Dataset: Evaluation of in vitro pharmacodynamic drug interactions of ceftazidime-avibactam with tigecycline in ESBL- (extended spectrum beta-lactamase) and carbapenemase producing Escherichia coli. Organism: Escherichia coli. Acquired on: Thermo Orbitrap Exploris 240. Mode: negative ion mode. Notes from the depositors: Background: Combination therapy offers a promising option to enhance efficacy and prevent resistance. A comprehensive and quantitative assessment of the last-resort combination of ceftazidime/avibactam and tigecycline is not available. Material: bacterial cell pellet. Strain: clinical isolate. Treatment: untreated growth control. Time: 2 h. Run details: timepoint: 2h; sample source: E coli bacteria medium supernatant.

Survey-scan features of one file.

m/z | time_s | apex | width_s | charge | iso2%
180.023 | 549 | 1.2e5 | 16 | - | -
367.071 | 549 | 8.0e4 | 7 | - | -
115.040 | 549 | 7.8e4 | 13 | - | -
368.074 | 549 | 1.3e6 | 9 | - | -
267.118 | 549 | 1.2e6 | 7 | - | -
450.077 | 549 | 1.2e6 | 11 | - | -
286.070 | 549 | 1.0e6 | 9 | - | -
532.079 | 549 | 7.4e5 | 10 | - | -
696.085 | 549 | 2.7e5 | 8 | - | -
266.115 | 549 | 2.2e5 | 7 | - | -
513.127 | 549 | 8.3e4 | 4 | - | -
141.021 | 550 | 8.0e5 | 8 | 1 | -
614.082 | 550 | 4.2e5 | 9 | - | -
436.061 | 550 | 1.9e5 | 13 | - | -
121.089 | 550 | 1.6e5 | 168 | - | -
354.058 | 550 | 1.3e5 | 14 | - | -
431.124 | 550 | 1.0e5 | 7 | - | -
470.988 | 550 | 8.9e4 | 16 | - | -
595.130 | 550 | 7.3e4 | 6 | - | -
61.988 | 551 | 1.6e6 | 5 | - | -
141.013 | 551 | 5.8e5 | 8 | - | -
121.061 | 551 | 2.8e5 | 13 | - | -
299.006 | 551 | 2.1e5 | 35 | - | -
297.244 | 551 | 7.6e4 | 94 | - | -
137.105 | 551 | 2.1e5 | 235 | - | -
206.039 | 551 | 1.2e5 | 10 | - | -
518.064 | 551 | 1.1e5 | 14 | - | -
269.212 | 553 | 1.2e5 | 156 | - | -
353.217 | 553 | 7.3e4 | 6 | - | -
85.029 | 553 | 2.9e5 | 4 | - | -
253.144 | 553 | 8.5e4 | 10 | - | -
375.179 | 554 | 1.2e5 | 23 | - | -
75.009 | 554 | 9.7e4 | 21 | - | -
303.034 | 555 | 1.5e5 | 10 | - | -
141.042 | 555 | 1.4e5 | 3 | - | -
688.491 | 555 | 9.7e4 | 11 | 1 | -
234.976 | 555 | 8.6e4 | 59 | - | -
85.030 | 555 | 3.5e5 | 4 | - | -
266.074 | 555 | 1.1e5 | 14 | - | -
448.150 | 555 | 1.0e5 | 9 | - | -
235.121 | 555 | 7.9e4 | 21 | - | -
61.988 | 556 | 1.9e6 | 8 | - | -
352.213 | 556 | 2.5e5 | 19 | - | -
83.025 | 556 | 3.5e5 | 17 | - | -
307.067 | 557 | 2.7e5 | 8 | - | -
367.089 | 557 | 1.9e5 | 9 | - | -
294.179 | 557 | 1.1e5 | 14 | - | -
167.033 | 557 | 7.6e4 | 10 | - | -
323.045 | 558 | 3.2e5 | 13 | - | -
222.030 | 558 | 2.6e5 | 13 | - | -
170.092 | 558 | 1.3e5 | 184 | - | -
361.055 | 558 | 7.2e4 | 5 | - | -
493.084 | 559 | 8.2e4 | 8 | 1 | -
122.065 | 561 | 1.3e6 | 7 | - | -
425.059 | 561 | 8.3e4 | 8 | - | -
83.025 | 561 | 4.6e5 | 5 | - | -
141.041 | 561 | 2.0e5 | 5 | - | -
141.013 | 562 | 3.9e5 | 6 | - | -
141.040 | 563 | 2.1e5 | 3 | - | -
202.026 | 563 | 1.2e5 | 120 | - | -
112.986 | 564 | 1.2e5 | 99 | - | -
217.003 | 565 | 7.0e5 | 204 | - | -
158.939 | 565 | 3.6e5 | 14 | - | -
141.041 | 565 | 1.7e5 | 2 | - | -
61.018 | 566 | 2.1e6 | 3 | - | -
89.024 | 567 | 3.5e5 | 14 | - | -
129.976 | 569 | 1.6e5 | 15 | - | -
141.040 | 569 | 1.5e5 | 4 | - | -
251.059 | 569 | 8.5e4 | 24 | - | -
158.989 | 569 | 8.0e4 | 104 | - | -
274.068 | 569 | 8.2e4 | 7 | - | -
73.030 | 571 | 4.0e5 | 39 | - | -
83.025 | 572 | 5.2e5 | 17 | - | -
140.994 | 572 | 1.4e5 | 8 | - | -
141.041 | 573 | 9.5e4 | 3 | - | -
91.030 | 573 | 7.4e4 | 31 | - | -
61.018 | 574 | 2.1e6 | 8 | - | -
142.020 | 574 | 1.1e6 | 11 | - | -
156.991 | 574 | 8.7e5 | 141 | - | -
122.065 | 574 | 3.5e5 | 5 | - | -
89.024 | 574 | 3.3e5 | 6 | - | -
61.018 | 577 | 1.9e6 | 3 | - | -
201.026 | 578 | 8.6e5 | 141 | - | -
203.023 | 578 | 1.1e5 | 46 | - | -
140.995 | 579 | 1.1e5 | 4 | - | -
121.944 | 579 | 7.2e4 | 37 | - | -
141.013 | 581 | 1.7e5 | 8 | - | -
116.973 | 582 | 1.6e5 | 24 | - | -
61.018 | 583 | 1.9e6 | 3 | - | -
61.018 | 585 | 2.0e6 | 5 | - | -
136.863 | 585 | 7.7e4 | 43 | - | -
77.029 | 585 | 1.2e6 | 3 | - | -
83.025 | 585 | 4.7e5 | 9 | - | -
73.030 | 585 | 3.9e5 | 11 | - | -
141.040 | 585 | 8.3e4 | 9 | - | -
89.024 | 586 | 3.6e5 | 13 | - | -
162.006 | 586 | 1.5e5 | 6 | - | -
86.000 | 586 | 7.9e4 | 228 | - | -
140.994 | 586 | 7.1e4 | 13 | - | -
159.032 | 587 | 3.6e5 | 7 | - | -
172.958 | 587 | 2.6e5 | 113 | - | -
455.098 | 587 | 1.0e5 | 9 | 1 | -
323.038 | 587 | 7.1e4 | 7 | - | -
77.029 | 588 | 1.7e6 | 6 | - | -
320.048 | 588 | 1.0e5 | 20 | - | -
83.025 | 588 | 4.3e5 | 6 | - | -
73.030 | 588 | 3.3e5 | 6 | - | -
388.074 | 588 | 8.3e4 | 13 | 1 | -
61.018 | 589 | 2.0e6 | 4 | - | -
119.947 | 589 | 2.2e5 | 25 | - | -
293.029 | 590 | 8.0e4 | 17 | - | -
145.062 | 591 | 6.1e5 | 3 | - | -
179.038 | 591 | 1.1e5 | 7 | - | -
180.924 | 591 | 1.0e5 | 53 | - | -
230.040 | 593 | 2.7e5 | 7 | 1 | -
227.065 | 593 | 2.2e5 | 7 | 1 | -
119.947 | 593 | 2.0e5 | 15 | - | -
145.062 | 593 | 6.1e5 | 4 | 1 | -
179.056 | 594 | 2.9e5 | 24 | - | -
232.925 | 594 | 9.8e4 | 91 | - | -
89.024 | 595 | 3.5e5 | 6 | - | -
61.018 | 596 | 2.0e6 | 3 | - | -
73.030 | 596 | 3.7e5 | 4 | - | -
77.029 | 597 | 3.0e5 | 6 | - | -
132.868 | 598 | 2.8e5 | 34 | - | -
125.043 | 600 | 3.7e5 | 4 | 1 | 3
134.865 | 600 | 1.6e5 | 102 | - | -
179.038 | 600 | 1.2e5 | 9 | 1 | -
130.992 | 600 | 1.8e5 | 7 | - | -
284.137 | 600 | 1.8e5 | 6 | 1 | -
73.030 | 601 | 3.7e5 | 4 | - | -
89.024 | 601 | 3.5e5 | 30 | - | -
132.868 | 601 | 2.9e5 | 9 | - | -
142.020 | 602 | 5.1e5 | 6 | - | -
146.968 | 602 | 7.9e4 | 3 | - | -
242.086 | 604 | 1.2e5 | 53 | - | -
108.043 | 605 | 3.8e5 | 2 | - | -
155.002 | 605 | 3.2e5 | 64 | - | -
61.018 | 605 | 2.0e6 | 14 | - | -
83.025 | 605 | 3.5e5 | 4 | - | -
134.866 | 605 | 9.0e4 | 104 | - | -
60.020 | 605 | 8.8e4 | 6 | - | -
235.974 | 606 | 1.3e5 | 127 | - | -
250.982 | 606 | 1.1e5 | 91 | - | -
784.149 | 606 | 7.8e4 | 6 | 1 | -
251.077 | 608 | 1.2e5 | 6 | - | -
142.020 | 609 | 4.1e5 | 4 | - | -
154.062 | 609 | 9.6e4 | 16 | 1 | -
159.079 | 609 | 7.0e4 | 16 | - | -
160.082 | 610 | 2.1e6 | 19 | - | -
239.074 | 610 | 1.0e6 | 6 | - | -
190.046 | 610 | 7.3e5 | 9 | - | -
77.029 | 610 | 5.4e5 | 7 | - | -
291.114 | 610 | 2.1e5 | 8 | - | -
107.039 | 610 | 1.0e5 | 6 | - | -
272.049 | 610 | 9.4e4 | 9 | - | -
245.060 | 610 | 4.2e5 | 22 | - | -
166.001 | 610 | 1.8e5 | 10 | - | -
282.008 | 610 | 1.1e5 | 7 | - | -
61.018 | 611 | 2.0e6 | 6 | - | -
73.030 | 613 | 3.9e5 | 11 | - | -
266.071 | 613 | 9.1e4 | 11 | - | -
61.988 | 614 | 1.0e5 | 4 | - | -
278.001 | 614 | 9.0e4 | 50 | - | -
61.018 | 615 | 2.0e6 | 4 | - | -
127.001 | 615 | 5.5e5 | 24 | - | -
132.868 | 615 | 2.4e5 | 6 | - | -
83.025 | 615 | 3.4e5 | 6 | - | -
106.041 | 615 | 1.8e5 | 2 | - | -
321.050 | 617 | 1.5e5 | 9 | 1 | -
61.018 | 620 | 2.0e6 | 3 | - | -
132.868 | 620 | 2.7e5 | 4 | - | -
179.038 | 621 | 1.3e5 | 19 | - | -
60.018 | 621 | 9.1e4 | 7 | - | -
61.018 | 623 | 1.9e6 | 3 | - | -
141.013 | 623 | 7.7e4 | 6 | - | -
132.868 | 623 | 2.5e5 | 2 | - | -
61.018 | 624 | 2.0e6 | 3 | - | -
155.002 | 625 | 3.9e5 | 28 | - | -
237.062 | 625 | 7.8e4 | 23 | - | -
377.092 | 626 | 1.1e5 | 63 | - | -
61.018 | 626 | 1.9e6 | 3 | - | -
588.100 | 626 | 9.9e4 | 8 | 1 | -
132.868 | 627 | 2.6e5 | 9 | - | -
256.130 | 630 | 5.0e5 | 7 | 1 | -
73.030 | 630 | 3.9e5 | 13 | - | -
131.035 | 631 | 1.8e5 | 7 | 1 | -
61.018 | 632 | 2.0e6 | 16 | - | -
142.020 | 633 | 3.0e5 | 7 | - | -
134.895 | 634 | 2.3e5 | 9 | - | -
89.024 | 637 | 3.3e5 | 39 | - | -
155.002 | 638 | 3.8e5 | 8 | - | -
245.114 | 639 | 1.2e5 | 7 | 1 | -
83.025 | 640 | 3.5e5 | 13 | - | -
131.035 | 645 | 2.5e5 | 4 | - | -
83.025 | 646 | 3.7e5 | 8 | - | -
73.030 | 647 | 4.1e5 | 13 | - | -
61.018 | 647 | 1.9e6 | 3 | - | -
134.895 | 649 | 3.3e5 | 2 | - | -
142.020 | 650 | 2.4e5 | 42 | - | -
